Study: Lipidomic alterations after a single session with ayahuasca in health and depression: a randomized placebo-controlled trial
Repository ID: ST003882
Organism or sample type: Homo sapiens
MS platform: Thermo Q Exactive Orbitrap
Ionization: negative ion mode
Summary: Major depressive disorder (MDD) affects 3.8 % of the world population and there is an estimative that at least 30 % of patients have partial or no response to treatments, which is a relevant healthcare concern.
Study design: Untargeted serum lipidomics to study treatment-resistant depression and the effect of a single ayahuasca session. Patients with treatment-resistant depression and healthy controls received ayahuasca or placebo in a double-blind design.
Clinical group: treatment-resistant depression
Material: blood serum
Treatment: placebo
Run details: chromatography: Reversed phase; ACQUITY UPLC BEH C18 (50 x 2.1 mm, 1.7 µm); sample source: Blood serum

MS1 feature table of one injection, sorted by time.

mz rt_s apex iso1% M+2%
338.2398 652 2.2e5 - -
127.9965 652 2.2e5 - -
416.9417 652 3.1e5 - -
677.6769 652 2.7e5 - -
416.9757 653 4.5e5 - -
738.5079 653 4.3e5 - -
429.2130 653 2.2e5 - -
433.2441 653 2.0e5 - -
531.2842 654 3.6e5 - -
438.9789 654 2.7e5 - -
168.9141 654 3.4e5 - -
225.1132 654 2.5e5 - -
312.9732 654 2.5e5 - -
141.0533 654 2.0e5 - -
141.0224 655 4.2e5 - -
301.1657 655 3.3e5 - -
620.2976 655 3.3e5 - -
803.7498 655 2.8e5 - -
183.1026 655 2.8e5 - -
415.1969 655 2.5e5 - -
375.2388 655 2.4e5 - -
478.9863 655 2.2e5 - -
900.5948 656 3.6e5 - -
380.0328 656 3.3e5 - -
475.2548 656 2.7e5 - -
156.9810 656 2.0e5 - -
759.4032 657 3.9e5 65 -
287.1140 657 2.7e5 - -
748.7260 657 2.5e5 - -
856.5957 658 4.0e5 - -
141.0615 658 2.5e5 - -
301.0107 659 3.2e5 - -
925.8104 659 4.3e5 - -
621.0018 659 2.6e5 - -
461.2395 659 2.3e5 - -
389.2905 659 2.1e5 - -
952.8276 660 4.0e5 - -
276.9587 660 3.5e5 - -
215.1289 660 3.5e5 - -
367.2855 660 2.6e5 - -
141.0225 661 4.7e5 - -
689.6816 661 3.5e5 - -
289.1294 661 2.9e5 - -
360.0170 661 2.2e5 - -
746.5141 661 4.3e5 - -
706.6365 661 3.9e5 - -
172.1424 661 2.9e5 - -
391.1976 661 2.1e5 - -
204.0000 661 2.0e5 - -
345.1919 661 2.0e5 - -
789.7691 663 4.2e5 - -
373.2234 663 2.2e5 - -
347.1713 664 3.2e5 - -
303.1814 664 2.7e5 - -
257.0520 664 2.6e5 - -
285.2710 664 2.4e5 - -
227.1290 664 2.3e5 - -
141.0226 664 3.6e5 - -
429.2495 664 3.2e5 - -
919.5682 664 3.2e5 - -
209.9691 664 3.2e5 - -
694.6353 664 2.9e5 - -
475.1745 664 2.5e5 - -
853.5335 665 3.8e5 - -
215.1653 665 2.7e5 - -
889.5126 666 4.2e5 - -
708.6515 666 3.5e5 - -
714.5084 666 2.8e5 - -
931.5143 666 2.4e5 - -
687.5730 666 2.4e5 - -
135.0452 666 1.7e5 - -
300.0806 666 2.9e5 - -
211.1340 666 2.7e5 - -
297.0081 667 3.7e5 - -
1007.5840 667 2.8e5 - -
377.9671 667 2.4e5 - -
937.5956 668 4.1e5 - -
953.5534 668 3.9e5 - -
877.5309 668 3.9e5 - -
702.5969 668 3.7e5 - -
1003.6057 668 3.2e5 - -
731.7293 668 3.2e5 - -
150.0017 668 2.3e5 - -
140.9725 668 2.0e5 - -
309.1738 669 3.5e5 - -
353.1373 669 1.8e5 - -
839.5744 669 4.5e5 - -
1006.5822 669 3.5e5 - -
1043.5290 669 3.4e5 - -
229.1444 669 3.0e5 - -
408.1903 669 2.7e5 - -
373.2235 669 2.3e5 - -
172.1424 670 2.6e5 - -
198.9756 670 2.5e5 - -
419.2284 670 2.5e5 - -
492.9626 670 2.4e5 - -
952.5643 670 2.3e5 - -
981.5609 671 4.6e5 71 -
338.2398 671 3.1e5 - -
487.2905 671 3.1e5 - -
139.0764 671 2.8e5 - -
215.0101 671 2.5e5 - -
257.2124 671 2.3e5 - -
321.1555 671 2.0e5 - -
429.2129 671 3.8e5 - -
313.1294 671 2.9e5 - -
287.1865 671 2.7e5 - -
396.9827 671 2.2e5 - -
881.6205 672 4.2e5 65 -
283.1552 672 2.4e5 - -
464.0156 673 3.4e5 - -
248.0798 673 3.2e5 - -
403.2701 673 2.5e5 - -
361.2233 673 3.1e5 - -
807.6218 673 2.9e5 - -
591.5724 673 2.3e5 - -
989.5740 674 2.0e5 - -
141.0225 675 4.0e5 - -
873.5861 675 3.9e5 66 -
280.9790 675 3.5e5 - -
962.5542 675 3.0e5 - -
549.5253 675 3.0e5 - -
485.3087 675 2.8e5 - -
964.5514 675 2.7e5 - -
1075.5918 675 2.7e5 80 -
999.8640 675 2.5e5 - -
971.8324 675 2.4e5 - -
127.0400 676 2.6e5 - -
125.0972 676 2.2e5 - -
541.3230 676 3.4e5 - -
627.0187 676 2.7e5 - -
213.1133 676 2.5e5 - -
457.2804 676 2.5e5 - -
523.2563 676 2.2e5 - -
871.5917 677 3.8e5 - -
747.5820 677 3.5e5 - -
353.1371 677 2.7e5 - -
898.6106 677 2.6e5 - -
409.4049 677 2.3e5 - -
432.9503 678 2.3e5 - -
591.3186 678 2.1e5 - -
961.5519 679 4.8e5 - -
963.5510 679 4.3e5 - -
782.5916 679 4.2e5 - -
479.4835 679 3.8e5 - -
447.2712 679 3.4e5 - -
387.1662 679 2.3e5 - -
325.2006 679 1.9e5 - -
357.2282 679 1.9e5 - -
102.8502 679 1.9e5 - -
979.6032 679 4.6e5 - -
1113.5668 679 3.6e5 - -
977.9215 679 2.8e5 - -
379.1977 679 2.2e5 - -
897.6400 680 4.2e5 - -
125.0431 680 3.4e5 - -
749.5310 680 2.3e5 - -
141.0225 681 3.9e5 - -
495.4420 681 3.0e5 - -
194.9886 681 2.8e5 - -
141.0615 681 2.1e5 - -
428.5809 681 1.9e5 - -
173.0818 681 3.5e5 - -
144.1110 681 2.6e5 - -
369.1280 681 2.5e5 - -
312.9730 681 2.4e5 - -
445.2082 681 2.4e5 - -
133.9917 681 2.4e5 - -
231.0873 681 2.2e5 - -
362.9819 682 4.1e5 - -
723.5162 682 3.8e5 - -
519.2401 682 2.9e5 - -
183.0330 682 2.4e5 - -
214.1893 682 2.1e5 - -
245.1393 683 2.9e5 - -
389.2907 683 2.3e5 - -
351.1214 683 2.1e5 - -
337.2059 683 2.0e5 - -
748.5290 683 4.8e5 - -
533.2957 683 2.8e5 - -
475.1743 683 2.0e5 - -
358.9618 684 2.9e5 - -
301.0108 684 2.8e5 - -
224.0233 684 2.3e5 - -
357.2285 685 2.4e5 - -
341.2231 685 2.1e5 - -
521.5301 686 4.5e5 - -
216.9915 686 3.8e5 - -
447.2237 686 3.2e5 - -
489.1908 686 3.0e5 - -
687.3631 686 2.4e5 - -
549.5614 686 4.0e5 - -
885.9009 686 3.8e5 - -
399.2029 686 3.3e5 - -
419.2400 686 2.4e5 - -
198.9756 686 2.3e5 - -
377.2181 686 2.2e5 - -
396.9831 686 1.9e5 - -
371.2801 686 1.9e5 - -
173.0042 687 3.1e5 - -
343.2123 687 2.5e5 - -
355.2125 687 1.7e5 - -
327.1906 688 3.1e5 - -
101.0608 688 2.3e5 - -
501.2704 688 2.3e5 - -
397.1613 688 2.3e5 - -
192.1395 688 2.0e5 - -
233.1031 688 1.9e5 - -
213.0770 689 2.4e5 - -
355.0105 689 2.2e5 - -
199.0528 689 2.1e5 - -
208.0156 689 2.1e5 - -
501.3068 690 2.5e5 - -
137.0608 690 2.4e5 - -
358.9459 690 2.0e5 - -
216.9181 690 1.9e5 - -
375.2387 691 4.1e5 - -
287.0447 691 3.0e5 - -
355.2853 691 2.8e5 - -
178.9782 691 2.8e5 - -
267.1237 691 2.5e5 - -
627.0184 691 2.3e5 - -
231.1237 691 2.1e5 - -
396.1460 691 2.1e5 - -
315.2540 691 2.0e5 - -
416.9757 691 2.0e5 - -
704.7366 691 3.8e5 - -
669.2954 691 3.5e5 - -
591.3185 691 3.5e5 - -
423.4209 691 3.0e5 - -
477.3249 691 2.9e5 - -
365.2360 691 2.7e5 - -
540.3466 691 2.5e5 - -
359.2441 691 2.2e5 - -
255.0877 691 2.1e5 - -
495.2247 691 2.0e5 - -
285.0263 692 2.9e5 - -
165.0669 692 2.7e5 - -
410.1630 692 2.3e5 - -
244.9975 692 2.0e5 - -
351.2518 693 2.5e5 - -
329.1970 693 2.3e5 - -
391.2340 693 1.9e5 - -
280.9788 693 3.0e5 - -
227.0536 693 2.7e5 - -
287.1501 694 3.8e5 - -
144.1111 694 2.6e5 - -
168.0302 694 2.4e5 - -
141.0228 695 3.2e5 - -
321.1554 695 2.9e5 - -
253.1075 695 2.7e5 - -
969.9944 695 2.6e5 - -
432.9505 695 2.5e5 - -
425.3636 695 2.2e5 - -
503.2492 695 2.0e5 - -
471.2589 695 1.8e5 - -
745.7802 696 4.8e5 - -
360.0167 696 2.2e5 - -
591.5717 696 2.1e5 - -
377.9667 696 3.0e5 - -
389.2906 697 2.8e5 - -
125.9948 697 2.6e5 - -
431.1920 697 2.5e5 - -
355.2124 697 2.1e5 - -
451.4521 697 1.9e5 - -
383.1435 698 4.0e5 - -
759.7955 698 3.5e5 75 -
133.9917 698 2.8e5 - -
197.0820 698 2.6e5 - -
198.9756 698 2.2e5 - -
170.9111 698 2.2e5 - -
437.1945 698 2.1e5 - -
214.1087 698 2.1e5 - -
127.0400 698 3.4e5 - -
475.1744 698 3.1e5 - -
577.5926 698 3.0e5 - -
283.2281 698 3.0e5 - -
385.2232 698 3.0e5 - -
501.2704 698 2.9e5 - -
494.2245 698 2.7e5 - -
108.9965 698 2.6e5 - -
401.2545 698 2.3e5 - -
325.1650 698 2.2e5 - -
197.1182 698 1.8e5 - -
343.2487 699 2.2e5 - -
236.9713 699 2.1e5 - -
352.2126 700 2.8e5 - -
371.2801 700 2.1e5 - -
325.1058 700 1.8e5 - -
509.4205 700 1.7e5 - -
151.0400 701 3.7e5 - -
531.2820 701 3.3e5 - -
341.1368 701 2.1e5 - -
301.0109 701 1.8e5 - -
591.6082 701 3.1e5 - -
787.8270 701 3.0e5 - -
479.3228 701 2.4e5 - -
359.2440 701 2.4e5 - -
117.0558 701 2.1e5 - -
503.2861 702 4.5e5 - -
256.2001 702 3.6e5 - -
150.0018 702 2.8e5 - -
243.0873 702 2.6e5 - -
159.9788 702 2.5e5 - -
321.1111 702 2.5e5 - -
315.2540 702 2.4e5 - -
291.1451 702 2.1e5 - -
801.8426 703 3.6e5 - -
396.1464 703 3.0e5 - -
320.1100 703 2.5e5 - -
349.1423 703 2.0e5 - -
341.2062 703 2.0e5 - -
489.2705 703 4.4e5 - -
309.2050 703 3.9e5 - -
427.2339 703 3.1e5 - -
357.1558 703 2.9e5 - -
267.2332 703 2.5e5 - -
353.3426 703 2.3e5 - -
515.3222 703 2.2e5 - -
113.9262 703 2.1e5 - -
323.1689 703 2.1e5 - -
433.2442 704 3.4e5 - -
829.8733 704 2.6e5 - -
273.0982 704 2.3e5 - -
381.1321 704 1.8e5 - -
367.2852 705 4.0e5 - -
194.9887 705 2.6e5 - -
329.1971 705 2.5e5 - -
627.0179 705 2.4e5 - -
394.1737 706 4.6e5 - -
457.2808 706 3.3e5 - -
159.1026 706 2.8e5 - -
192.1395 706 2.7e5 - -
409.3322 706 2.7e5 - -
471.2595 706 2.6e5 - -
211.0977 706 2.6e5 - -
464.0160 706 2.2e5 - -
369.2645 706 2.2e5 - -
447.2586 706 1.9e5 - -
303.1450 706 4.1e5 - -
282.2521 706 2.6e5 - -
491.2860 706 2.4e5 - -
261.1344 707 3.3e5 - -
459.2238 707 3.1e5 - -
517.2646 707 2.7e5 - -
314.1686 707 2.0e5 - -
431.1918 708 3.2e5 - -
353.1990 708 2.9e5 - -
397.3322 708 2.8e5 - -
257.2123 708 4.4e5 - -
391.1974 708 3.7e5 - -
668.6024 708 3.4e5 - -
531.3172 708 3.3e5 - -
125.0972 708 2.7e5 - -
231.0873 708 2.6e5 - -
479.3226 708 2.4e5 - -
843.8887 708 2.2e5 - -
543.3173 708 2.2e5 - -
443.0452 708 2.2e5 - -
371.2439 708 2.1e5 - -
451.4522 708 1.8e5 - -
313.1294 709 3.8e5 - -
255.1603 709 3.4e5 - -
208.0155 709 2.4e5 - -
533.2962 709 2.4e5 - -
389.2182 710 4.5e5 - -
211.1339 710 4.1e5 - -
453.3949 710 3.9e5 - -
377.2181 710 3.2e5 - -
422.3021 710 3.2e5 - -
621.0012 710 3.1e5 - -
383.3166 710 2.9e5 - -
382.3409 710 2.8e5 - -
203.0926 710 2.6e5 - -
355.2126 710 2.6e5 - -
871.9208 710 2.5e5 - -
410.1631 710 2.5e5 - -
214.1894 710 2.4e5 - -
431.2650 710 2.4e5 - -
236.1053 710 1.9e5 - -
417.2494 711 4.4e5 - -
385.1875 711 4.3e5 - -
271.1916 711 4.1e5 - -
459.3272 711 3.9e5 - -
501.3065 711 3.1e5 - -
495.4418 711 3.1e5 - -
108.9964 711 2.6e5 - -
489.1913 711 2.6e5 - -
315.2539 711 2.4e5 - -
536.2716 711 2.3e5 - -
424.3878 711 2.3e5 - -
144.1110 711 2.2e5 - -
345.1918 711 4.2e5 - -
283.1552 711 4.1e5 - -
200.1737 711 4.0e5 - -
319.1398 711 3.0e5 - -
633.6187 711 2.3e5 - -
447.2711 712 3.3e5 - -
477.2703 712 3.2e5 - -
487.2906 712 3.2e5 - -
